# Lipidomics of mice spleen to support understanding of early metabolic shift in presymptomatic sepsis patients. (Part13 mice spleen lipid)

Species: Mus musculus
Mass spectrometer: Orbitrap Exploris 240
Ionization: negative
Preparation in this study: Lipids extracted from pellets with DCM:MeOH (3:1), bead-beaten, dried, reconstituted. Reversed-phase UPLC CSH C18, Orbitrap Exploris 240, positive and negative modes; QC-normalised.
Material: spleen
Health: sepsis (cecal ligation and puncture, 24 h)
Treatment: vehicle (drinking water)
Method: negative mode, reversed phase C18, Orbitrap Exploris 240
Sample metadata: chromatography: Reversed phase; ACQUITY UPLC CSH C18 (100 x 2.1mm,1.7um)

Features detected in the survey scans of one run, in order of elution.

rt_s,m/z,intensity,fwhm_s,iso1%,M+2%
465,219.845,8.0e5,18,-,-
465,204.974,1.6e5,24,-,-
465,209.834,1.3e5,16,-,-
465,221.889,1.1e5,18,-,-
466,221.842,5.3e5,18,-,-
466,205.840,3.6e5,18,-,-
466,215.868,3.2e5,20,-,-
466,341.049,3.0e5,22,-,-
466,231.917,1.3e5,19,-,-
466,207.837,3.8e5,20,-,-
466,261.892,2.2e5,19,-,-
466,255.822,2.2e5,17,-,-
466,229.920,1.8e5,20,-,-
466,708.497,1.0e5,8,58,-
468,852.063,3.7e5,7,63,-
468,257.819,2.1e5,16,-,-
468,263.889,1.6e5,20,-,-
468,854.061,4.2e5,8,61,42
468,761.581,1.4e5,9,54,-
469,843.167,8.5e5,7,72,56
469,862.091,5.6e5,7,69,88
469,808.509,3.1e5,9,45,-
469,866.087,1.6e5,7,43,-
470,870.479,2.2e5,10,53,-
470,217.866,2.2e5,18,-,-
470,1007.148,1.7e5,12,-,-
470,964.549,1.6e5,16,-,-
470,938.467,1.5e5,11,-,-
470,818.160,1.1e5,8,-,-
470,815.175,1.1e5,9,-,-
470,876.496,1.1e5,10,-,-
470,939.159,1.1e5,8,80,-
470,492.109,2.2e5,17,36,-
470,1008.149,1.8e5,10,-,-
470,1010.138,1.1e5,8,70,-
471,521.083,3.4e5,7,49,30
471,865.090,3.1e5,7,-,-
471,502.138,2.9e5,16,29,68
471,872.119,2.8e5,6,59,53
471,932.102,1.6e5,7,70,83
471,898.188,1.1e5,9,60,-
471,922.073,1.1e5,6,70,-
471,931.137,1.1e5,10,-,-
472,893.155,8.0e5,7,77,71
472,833.189,6.3e5,7,78,67
472,896.562,5.8e5,11,52,16
472,869.165,5.3e5,8,79,94
472,868.465,4.4e5,9,48,-
472,947.181,3.9e5,12,-,-
472,567.088,3.7e5,7,50,34
472,803.105,3.5e5,7,73,60
472,863.162,1.7e5,7,73,-
472,836.475,1.1e5,9,-,-
472,931.131,1.1e5,7,-,-
472,879.193,5.1e5,7,78,67
472,958.533,3.3e5,10,58,24
472,1026.520,1.7e5,12,71,-
472,817.159,1.4e5,9,-,-
472,998.423,1.1e5,8,59,-
472,929.132,1.0e5,9,-,-
472,965.553,1.0e5,10,-,-
473,806.495,6.9e5,9,50,-
473,814.539,3.2e5,8,53,-
473,773.533,3.1e5,10,49,13
473,818.546,2.1e5,11,-,-
473,874.482,1.9e5,9,58,-
473,1009.145,1.5e5,11,-,-
473,796.466,1.3e5,9,43,40
473,880.537,1.0e5,11,66,-
473,896.188,1.0e5,8,-,-
474,936.452,2.5e5,9,45,-
474,494.106,2.1e5,16,-,-
474,512.166,2.1e5,45,-,-
474,865.160,1.1e5,5,-,-
474,607.328,1.3e5,41,-,-
474,308.908,1.3e5,18,-,-
474,1004.439,1.0e5,11,57,-
475,765.548,2.5e5,5,-,-
477,772.528,1.1e5,11,-,-
478,242.943,3.5e5,78,-,-
479,378.918,1.5e5,16,-,-
479,968.100,1.5e5,7,-,-
479,976.131,1.1e5,8,-,-
480,1066.066,3.3e5,10,73,-
480,1063.228,2.9e5,10,105,-
480,1090.183,2.2e5,10,-,-
480,372.901,2.0e5,63,-,-
480,1065.124,1.7e5,13,-,-
480,1133.150,1.4e5,10,104,-
480,955.124,1.4e5,5,-,-
480,746.512,1.4e5,9,-,-
480,1179.163,1.1e5,5,-,-
481,1068.064,5.0e5,12,74,-
481,837.584,4.0e5,10,40,-
481,790.538,3.8e5,10,48,-
481,440.888,2.8e5,12,-,-
481,973.220,2.5e5,9,-,-
481,996.198,2.2e5,10,-,-
481,1028.097,2.1e5,13,90,-
481,502.859,1.6e5,11,-,-
481,570.846,1.5e5,12,-,-
481,294.885,1.3e5,12,-,-
481,1111.107,1.0e5,3,-,-
481,1093.104,4.3e5,12,-,-
481,1055.091,3.9e5,8,76,55
481,1102.132,3.6e5,10,-,-
481,1053.095,2.8e5,10,98,-
481,993.200,2.2e5,10,-,-
481,1063.125,1.8e5,10,-,-
481,1034.159,1.7e5,10,-,-
481,1005.151,1.6e5,9,101,-
481,1078.107,1.5e5,13,91,-
481,1037.209,1.5e5,7,91,-
481,988.210,1.3e5,6,91,-
482,1027.195,4.5e5,12,40,-
482,1065.214,3.4e5,12,65,46
482,996.124,3.0e5,9,94,70
482,1035.159,1.9e5,9,58,-
482,1089.183,1.4e5,12,-,-
482,1012.230,1.3e5,9,97,54
482,1048.110,1.3e5,11,-,-
482,317.072,1.1e5,5,-,-
482,1118.138,1.1e5,9,102,-
483,836.581,7.9e5,8,-,-
483,224.027,6.9e5,7,-,-
483,1090.105,5.2e5,13,86,-
483,225.025,5.0e5,7,-,-
483,298.047,2.8e5,7,-,-
483,976.233,2.7e5,5,-,-
483,995.198,2.5e5,11,-,-
483,299.044,2.1e5,7,-,-
483,985.212,1.8e5,9,91,-
483,671.118,1.6e5,6,-,-
483,508.876,1.4e5,14,-,-
483,730.177,1.1e5,10,-,-
483,947.198,5.8e5,5,-,-
483,1070.063,3.5e5,11,75,52
483,995.124,2.9e5,9,-,-
483,669.119,2.6e5,9,-,-
483,288.936,2.5e5,75,-,-
483,1108.108,1.5e5,11,66,93
483,248.900,1.5e5,13,-,-
483,787.164,1.2e5,5,-,-
483,1092.177,1.1e5,9,-,-
484,507.121,4.4e5,8,48,29
484,741.160,2.9e5,8,66,-
484,959.227,2.0e5,7,-,-
484,670.120,2.0e5,9,-,-
484,994.202,1.6e5,10,-,-
484,1077.108,1.4e5,15,-,-
484,954.128,1.3e5,8,-,-
484,988.150,1.0e5,9,-,-
485,203.087,5.4e5,17,-,-
485,579.070,4.5e5,7,42,32
485,434.872,1.9e5,10,-,-
485,729.177,1.5e5,10,-,-
485,987.210,1.5e5,9,-,-
485,1039.205,1.3e5,9,-,-
485,1132.151,1.1e5,14,-,-
485,1071.179,3.5e5,10,100,76
485,1094.101,3.3e5,12,56,-
485,203.074,2.1e5,16,-,-
485,962.469,2.0e5,10,77,-
485,867.186,1.7e5,9,88,-
485,1064.125,1.4e5,12,-,-
486,887.565,6.7e5,7,50,25
486,1092.104,6.7e5,13,-,-
486,832.510,5.0e5,12,57,16
486,997.195,2.1e5,9,59,-
486,1049.160,1.6e5,5,-,-
486,1076.105,1.6e5,13,-,-
486,978.130,1.4e5,12,-,-
486,1030.455,1.1e5,10,-,-
486,201.071,1.1e5,18,-,-
486,1081.113,1.1e5,4,-,-
487,927.562,3.0e5,9,-,-
487,1039.130,2.1e5,14,-,-
487,1103.132,1.8e5,12,-,-
487,966.102,1.7e5,15,82,-
487,1091.178,1.2e5,12,-,-
487,862.490,1.2e5,7,-,-
487,321.904,1.0e5,87,-,-
487,1101.132,3.0e5,12,-,-
487,1100.133,2.7e5,14,-,-
487,900.498,2.4e5,8,45,-
487,1038.130,1.9e5,15,-,-
487,1055.154,1.7e5,16,-,-
487,849.560,1.7e5,8,-,-
487,1087.128,1.5e5,6,-,-
487,1084.129,1.4e5,15,-,-
487,840.575,1.3e5,10,-,-
487,1057.520,1.3e5,8,-,-
487,956.071,1.1e5,5,79,-
488,816.178,8.3e5,9,77,-
488,894.481,3.3e5,12,-,-
488,800.612,2.2e5,7,-,-
488,995.548,2.2e5,9,-,-
488,968.094,2.2e5,8,-,-
488,310.931,1.4e5,24,-,-
488,848.545,1.2e5,10,-,-
